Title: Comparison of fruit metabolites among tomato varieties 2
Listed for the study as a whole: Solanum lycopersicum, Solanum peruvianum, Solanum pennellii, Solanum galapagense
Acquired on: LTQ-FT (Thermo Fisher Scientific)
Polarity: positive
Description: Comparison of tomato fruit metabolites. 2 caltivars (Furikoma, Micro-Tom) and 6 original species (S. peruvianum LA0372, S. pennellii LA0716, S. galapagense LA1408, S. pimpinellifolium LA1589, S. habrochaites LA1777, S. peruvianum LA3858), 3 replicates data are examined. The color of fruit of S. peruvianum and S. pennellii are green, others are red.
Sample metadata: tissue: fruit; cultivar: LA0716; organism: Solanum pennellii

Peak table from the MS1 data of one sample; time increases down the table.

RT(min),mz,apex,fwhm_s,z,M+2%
33.49,745.372,3.0e4,9,-,-
33.49,792.381,2.8e4,7,-,-
33.49,1193.589,2.0e4,9,-,-
33.49,999.438,1.5e4,17,-,-
33.52,380.035,1.4e5,11,-,-
33.52,810.930,1.0e5,15,-,-
33.52,798.383,8.9e4,15,1,23
33.52,798.444,8.5e4,9,1,-
33.52,999.490,7.3e4,9,1,-
33.52,276.617,3.3e4,10,-,-
33.52,451.200,2.5e4,8,-,-
33.55,436.257,1.7e4,17,-,-
33.55,378.044,1.6e4,19,-,-
33.58,266.233,9.8e4,8,-,-
33.65,540.604,1.3e4,16,3,-
33.69,1119.727,2.5e4,26,-,-
33.72,249.206,7.8e4,22,-,-
33.72,677.375,7.6e4,10,1,-
33.72,1030.520,2.8e4,18,1,-
33.72,381.036,2.4e4,26,-,-
33.75,540.947,7.1e4,24,-,-
33.75,224.186,1.2e4,19,-,-
33.82,142.098,4.0e4,21,-,-
33.82,1102.700,3.8e4,63,-,-
33.82,416.352,3.2e4,10,-,-
33.85,382.030,1.9e4,49,-,-
33.89,377.042,7.5e4,26,-,-
33.89,469.354,3.9e4,29,-,-
33.92,258.279,9.5e4,8,-,-
33.92,1101.697,5.0e4,67,-,-
33.92,271.188,3.4e4,24,-,-
33.92,239.212,1.7e4,44,-,-
33.95,540.604,1.6e4,35,-,-
33.95,607.265,1.1e4,18,-,-
33.98,266.236,2.0e4,17,-,-
34.01,250.209,4.5e4,7,-,-
34.01,443.168,1.8e4,10,-,-
34.01,810.435,1.3e4,34,-,-
34.04,387.179,1.7e5,7,1,-
34.04,422.239,9.2e4,10,1,-
34.04,142.098,4.8e4,13,-,-
34.04,294.264,4.8e4,10,-,-
34.04,1097.560,3.5e4,8,-,-
34.04,1013.488,2.9e4,10,-,-
34.07,267.236,5.5e4,14,-,-
34.07,280.248,4.3e4,20,-,-
34.07,808.413,4.1e4,10,1,-
34.07,287.162,3.9e4,22,-,-
34.07,829.342,2.5e4,8,-,-
34.07,425.136,1.3e4,17,-,-
34.09,404.207,1.0e5,12,-,-
34.09,762.212,8.2e4,13,1,87
34.09,766.206,2.3e4,14,-,-
34.09,652.406,1.9e4,7,-,-
34.09,790.363,1.6e4,12,-,-
34.09,764.192,1.6e4,12,-,-
34.09,198.185,1.3e4,37,-,-
34.09,350.290,1.2e4,19,-,-
34.12,790.381,9.3e4,10,1,-
34.12,995.457,6.3e4,12,1,15
34.12,294.264,4.9e4,14,-,-
34.12,811.310,3.2e4,10,1,-
34.12,285.133,2.5e4,10,-,-
34.12,404.203,2.2e4,10,-,-
34.12,762.194,1.3e4,13,-,-
34.15,271.188,8.3e4,20,1,-
34.15,1103.704,1.6e4,44,-,-
34.15,336.275,1.5e4,13,-,-
34.15,249.209,1.3e4,5,-,-
34.18,142.097,4.5e4,31,-,-
34.18,1034.556,1.4e4,22,-,-
34.20,373.186,3.1e4,14,-,-
34.20,545.944,1.2e4,15,-,-
34.23,540.612,8.9e4,55,3,-
34.23,611.343,1.3e4,24,-,-
34.26,811.919,3.3e4,65,-,-
34.29,377.042,7.8e4,43,-,-
34.29,1139.653,2.7e4,65,-,-
34.32,810.398,3.5e4,46,-,-
34.32,376.045,1.4e4,27,-,-
34.35,756.555,1.4e4,43,-,-
34.38,380.033,1.8e5,74,-,-
34.38,609.270,9.6e4,65,1,-
34.38,1140.656,2.1e4,24,-,-
34.41,1123.679,4.2e4,61,1,-
34.43,861.359,6.3e4,14,1,-
34.43,772.586,1.4e4,41,-,-
34.46,294.112,1.1e5,12,-,-
34.46,379.038,7.7e4,19,-,-
34.46,730.540,2.5e4,41,-,-
34.46,381.036,2.2e4,42,-,-
34.46,811.403,1.7e4,44,-,-
34.49,382.029,1.3e4,17,-,-
34.55,345.097,9.2e4,10,-,-
34.58,376.043,2.6e4,9,-,-
34.61,283.623,4.1e4,7,-,-
34.61,639.389,3.9e4,19,-,-
34.61,1012.528,3.4e4,29,-,-
34.61,675.352,2.9e4,31,3,-
34.61,308.001,2.1e4,78,-,-
34.63,249.206,6.1e4,50,-,-
34.66,809.399,7.8e4,9,-,-
34.66,826.481,5.9e4,13,1,-
34.66,827.470,5.5e4,9,-,-
34.66,443.169,5.2e4,23,-,-
34.66,1235.615,4.3e4,11,-,-
34.66,303.141,4.3e4,13,-,-
34.66,444.701,3.7e4,13,-,-
34.66,1230.669,3.5e4,10,1,-
34.66,782.244,3.3e4,17,-,-
34.66,422.245,2.4e4,21,-,-
34.66,1038.493,2.4e4,12,-,-
34.70,840.467,1.3e5,13,1,-
34.70,854.482,1.2e5,11,1,-
34.70,1013.499,1.1e5,21,1,15
34.70,828.399,8.8e4,10,2,-
34.70,773.404,8.4e4,9,1,-
34.70,387.206,7.8e4,21,-,-
34.70,1030.511,6.4e4,8,2,-
34.70,780.250,3.6e4,23,-,-
34.70,387.210,3.0e4,17,-,-
34.70,879.479,3.0e4,8,-,-
34.70,836.888,2.9e4,9,-,-
34.70,489.284,2.6e4,12,-,-
34.70,299.150,2.4e4,21,-,-
34.70,810.092,2.1e4,13,-,-
34.70,1013.456,2.0e4,13,-,-
34.70,450.273,2.0e4,14,-,-
34.73,626.293,3.9e4,15,2,-
34.73,880.493,2.5e4,8,-,-
34.73,476.279,2.4e4,10,-,-
34.76,840.442,1.3e4,13,-,-
34.79,422.234,4.5e4,27,1,-
34.79,283.624,4.4e4,20,-,-
34.79,142.098,4.4e4,19,-,-
34.79,1013.031,2.9e4,26,2,-
34.83,253.088,1.0e5,39,-,-
34.83,849.373,1.5e4,10,-,-
34.86,388.200,1.5e4,10,-,-
34.89,291.610,1.1e4,20,-,-
34.93,317.160,4.7e4,14,-,-
34.93,142.098,3.4e4,14,-,-
34.96,675.687,3.4e4,22,-,-
34.99,373.187,1.5e4,24,-,-
34.99,818.415,1.3e4,21,-,-
35.02,382.029,1.6e4,27,-,-
35.06,540.604,1.4e4,21,3,-
35.06,810.381,1.3e4,18,-,-
35.09,249.207,5.2e4,12,-,-
35.12,469.355,4.4e4,21,1,-
35.12,1118.728,4.0e4,23,1,-
35.12,308.001,1.9e4,31,-,-
35.12,239.212,1.5e4,29,-,-
35.12,1103.706,1.3e4,15,-,-
35.16,540.613,9.3e4,23,3,-
35.16,377.042,8.2e4,44,-,-
35.16,266.233,6.5e4,35,-,-
35.16,381.036,2.4e4,15,-,-
35.16,772.588,1.6e4,25,-,-
35.16,756.555,1.4e4,17,-,-
35.16,224.186,1.3e4,12,-,-
35.19,235.179,5.7e4,23,-,-
35.19,309.998,2.0e4,17,-,-
35.22,303.144,4.3e4,9,-,-
35.22,271.188,1.4e4,19,-,-
35.28,236.184,7.2e4,21,-,-
35.28,1014.490,3.4e4,15,-,-
35.28,1123.683,3.2e4,25,-,-
35.28,1139.658,2.6e4,25,1,-
35.28,737.413,1.6e4,7,-,-
35.31,142.098,3.9e4,31,-,-
35.31,443.169,3.0e4,6,-,-
35.31,625.360,2.5e4,15,-,-
35.31,427.195,2.1e4,13,-,-
35.34,854.480,5.7e4,9,-,-
35.34,840.463,4.9e4,9,-,-
35.34,639.389,1.4e4,7,-,-
35.34,476.270,1.1e4,7,-,-
35.37,810.934,7.4e4,12,-,-
35.37,1014.509,4.3e4,17,-,-
35.37,810.095,1.7e4,17,-,-
35.40,836.391,6.9e4,14,-,-
35.40,773.411,5.9e4,12,-,-
35.40,827.472,3.1e4,17,-,-
35.40,299.150,2.7e4,15,-,-
35.40,427.199,2.6e4,8,-,-
35.40,465.217,2.4e4,19,-,-
35.40,837.892,2.2e4,12,-,-
35.40,847.353,2.0e4,23,-,-
35.40,387.215,1.1e4,14,-,-
35.44,810.399,1.2e5,15,1,-
35.44,387.210,6.3e4,12,-,-
35.44,1030.519,6.2e4,12,2,-
35.44,626.296,4.4e4,19,2,-
35.47,840.475,1.0e5,14,1,-
35.47,854.489,8.9e4,16,-,-
35.47,249.208,2.4e4,10,-,-
35.47,634.283,2.2e4,12,-,-
35.47,450.274,1.9e4,20,-,-
35.47,826.376,1.8e4,19,-,-
35.50,1013.504,8.5e4,20,-,-
35.50,836.891,4.4e4,14,-,-
35.50,1030.988,1.2e4,12,-,-
35.54,380.035,1.3e5,21,-,-
35.54,303.145,1.2e5,10,-,-
35.54,826.485,3.7e4,19,1,-
35.54,443.172,3.5e4,16,-,-
35.54,1235.615,3.4e4,19,-,-
35.54,812.428,3.4e4,17,-,-
35.54,810.383,3.0e4,17,-,-
35.60,854.476,3.9e4,14,-,-
35.60,283.624,3.6e4,16,-,-
35.60,841.465,2.2e4,12,-,-
35.63,317.160,3.8e4,18,-,-
35.63,780.246,1.5e4,8,-,-
35.67,266.233,5.6e4,12,-,-
35.67,283.623,3.3e4,20,-,-
35.67,1012.526,2.8e4,16,2,-
35.67,381.036,2.8e4,18,-,-
35.67,675.685,2.5e4,10,-,-
35.67,756.556,1.5e4,70,-,-
35.67,239.212,1.1e4,20,-,-
35.70,142.098,3.3e4,12,-,-
35.74,377.042,8.1e4,28,-,-
35.74,625.360,6.8e4,31,1,-
35.74,607.349,6.6e4,28,1,-
35.74,660.398,3.5e4,29,1,-
35.74,607.338,1.5e4,28,-,-
35.74,625.348,1.3e4,24,-,-
35.80,381.036,3.0e4,16,-,-
35.80,730.540,2.8e4,115,-,-
35.80,382.030,1.6e4,20,-,-
35.84,1101.702,5.7e4,608,-,-
35.84,142.098,3.6e4,12,-,-
35.84,818.914,1.2e4,12,-,-
35.87,519.326,2.3e4,6,-,-
35.87,755.569,1.4e4,56,-,-
35.87,271.188,1.2e4,44,-,-
35.90,253.086,3.3e4,45,-,-
35.93,388.205,1.7e4,19,-,-
35.93,740.524,1.5e4,66,-,-
35.93,1125.687,1.3e4,32,-,-
35.97,249.206,3.8e4,21,-,-
35.97,518.317,3.2e4,15,-,-
35.97,380.028,2.9e4,73,-,-
35.97,545.944,1.3e4,19,-,-
35.97,469.348,1.2e4,43,-,-
36.00,541.616,1.1e4,25,-,-
36.03,387.201,7.2e4,8,-,-
36.03,469.354,4.9e4,64,1,-
36.03,811.921,3.2e4,77,-,-
36.03,381.036,2.4e4,25,-,-
36.06,236.184,8.3e4,46,-,-
36.06,266.233,5.0e4,37,-,-
36.06,401.217,3.4e4,19,-,-
36.06,610.274,3.2e4,64,-,-
36.13,540.947,8.0e4,68,-,-
36.13,387.203,6.0e4,10,-,-
36.13,436.254,2.5e4,25,-,-
36.16,399.201,1.9e4,10,-,-
36.16,1103.705,1.6e4,98,-,-
36.16,382.029,1.5e4,31,-,-
36.16,540.939,1.4e4,35,-,-
36.19,249.206,4.1e4,10,-,-
36.19,253.086,2.9e4,35,-,-
36.19,810.900,2.9e4,62,-,-
36.19,236.185,1.1e4,10,-,-
36.23,329.002,1.6e4,13,-,-
36.26,329.005,1.5e5,11,1,27
36.26,327.008,1.3e5,13,-,-
36.26,468.309,2.1e4,9,-,-
36.26,917.621,1.3e4,46,1,-
36.29,731.542,1.3e4,11,-,-
36.29,673.481,1.2e4,15,-,-
36.32,142.098,3.5e4,23,-,-
36.32,327.005,1.7e4,13,-,-
36.35,541.282,3.5e4,68,-,-
36.35,810.380,1.4e4,36,-,-
36.35,540.621,1.1e4,30,-,-
36.38,329.005,8.3e4,12,-,-
36.38,249.206,3.3e4,17,-,-
36.38,470.357,1.6e4,12,-,-
36.38,1120.731,1.3e4,40,-,-
36.41,327.008,7.2e4,10,-,-
36.41,387.202,4.3e4,51,-,-
36.41,637.359,2.2e4,27,-,-
36.41,818.915,1.3e4,25,-,-
36.41,810.936,1.2e4,68,-,-
36.44,143.118,1.3e4,64,-,-
36.51,540.604,1.6e4,64,-,-
36.54,609.270,9.5e4,113,-,-
36.54,309.998,2.4e4,87,-,-
36.54,469.348,1.3e4,16,-,-
36.54,541.275,1.1e4,21,-,-
36.58,249.206,4.0e4,29,-,-
36.58,470.357,1.4e4,12,-,-
36.58,198.185,1.1e4,16,-,-
36.61,235.179,5.5e4,29,-,-
36.64,518.317,4.1e4,13,1,-
36.64,1495.774,1.3e4,27,-,-
36.67,316.090,4.7e4,5,-,-
36.70,317.160,6.9e4,15,-,-
36.70,266.233,4.5e4,38,-,-
36.70,308.001,2.2e4,83,-,-
36.70,317.158,1.7e4,15,-,-
36.73,405.249,3.3e4,10,-,-
36.73,290.631,2.8e4,23,-,-
36.73,680.021,2.0e4,19,3,-
36.73,441.211,1.6e4,17,-,-
36.76,315.084,1.2e5,11,-,-
36.76,1019.529,2.8e4,23,2,-
36.76,882.510,2.7e4,17,1,-
36.76,653.402,2.6e4,21,-,-
36.76,253.086,2.6e4,23,-,-
36.76,794.262,2.4e4,19,-,-
36.76,733.309,1.9e4,9,-,-
36.76,923.364,1.5e4,15,-,-
36.79,875.409,1.3e5,17,1,10
36.79,859.434,8.4e4,13,1,-
36.79,837.451,7.1e4,11,1,-
36.79,840.500,1.4e4,13,-,-
36.83,1027.507,7.3e4,19,1,-
36.83,401.213,4.9e4,19,-,-
36.83,868.492,4.3e4,21,1,-
36.83,457.185,3.2e4,17,-,-
36.83,436.249,2.8e4,19,-,-
36.83,796.260,2.1e4,19,-,-
36.83,875.385,2.0e4,19,-,-
36.83,854.513,1.4e4,13,-,-
36.86,142.098,3.3e4,39,-,-
36.86,303.144,2.7e4,13,-,-
36.86,275.201,1.7e4,14,-,-
36.86,239.212,1.4e4,160,-,-
36.89,377.042,8.5e4,41,-,-
36.92,649.359,1.9e4,10,-,-
37.02,236.184,7.5e4,25,-,-
37.02,387.238,5.7e4,21,-,-
37.02,249.206,3.7e4,43,-,-
37.02,740.524,1.9e4,32,-,-
37.02,756.556,1.4e4,26,-,-
37.05,380.028,2.9e4,43,-,-
37.05,540.604,2.0e4,30,3,-
37.05,541.616,1.4e4,15,-,-
37.05,706.467,1.4e4,28,-,-
37.08,401.219,4.4e4,15,-,-
37.08,142.098,2.5e4,9,-,-
37.11,478.287,7.7e4,11,1,15
37.11,253.086,2.4e4,13,-,-
37.11,405.248,1.8e4,9,-,-
37.11,470.358,1.6e4,26,-,-
37.14,610.274,3.5e4,43,-,-
37.14,478.300,3.3e4,11,-,-
37.14,1102.570,1.7e4,13,2,-
37.14,882.535,1.3e4,7,-,-
37.17,1102.822,1.8e4,11,-,-
37.17,428.265,1.7e4,7,-,-
37.20,405.249,5.2e4,9,-,-
37.20,422.276,1.4e4,11,-,-
37.20,540.603,1.1e4,16,-,-
37.23,1013.524,2.4e4,9,-,-
37.23,811.404,1.7e4,17,-,-
37.30,419.228,2.9e4,13,-,-
37.30,731.543,1.2e4,113,-,-
37.35,953.374,4.5e4,9,1,-
37.35,309.998,2.3e4,41,-,-
37.35,1147.121,1.8e4,7,-,-
37.35,437.257,1.6e4,9,-,-
37.38,284.331,5.7e4,5,-,-
37.38,345.101,5.1e4,17,-,-
37.38,523.258,4.6e4,11,-,-
37.38,345.104,1.7e4,17,-,-
37.38,653.401,1.5e4,11,-,-
37.42,317.160,5.0e4,13,-,-
37.42,1020.032,2.7e4,21,2,-
37.42,290.631,2.7e4,13,-,-
37.42,303.145,2.2e4,10,-,-
37.45,387.239,6.6e4,11,-,-
37.45,441.211,1.9e4,21,-,-
37.45,436.261,1.2e4,13,-,-
37.48,875.412,1.4e5,14,1,-
37.48,142.098,3.0e4,28,-,-
37.48,457.186,2.5e4,15,-,-
37.48,735.400,1.4e4,15,-,-
37.48,401.226,1.4e4,17,-,-
37.48,380.042,1.1e4,83,-,-
37.51,859.436,1.8e5,14,1,-
37.51,823.476,9.9e4,12,1,-
37.51,401.213,9.3e4,19,-,-
37.51,854.455,9.0e4,14,1,-
37.51,837.430,7.8e4,10,1,-
37.51,317.160,7.6e4,8,-,-
37.51,1027.509,5.4e4,21,1,22
37.51,868.495,5.4e4,14,1,-
37.51,837.472,4.6e4,10,-,-
37.51,840.501,4.6e4,15,1,-
37.51,882.512,3.1e4,13,1,-
37.51,290.631,3.1e4,10,-,-
37.51,1019.530,2.3e4,24,1,-
37.51,796.259,1.4e4,19,-,-
37.51,875.383,1.2e4,15,-,-
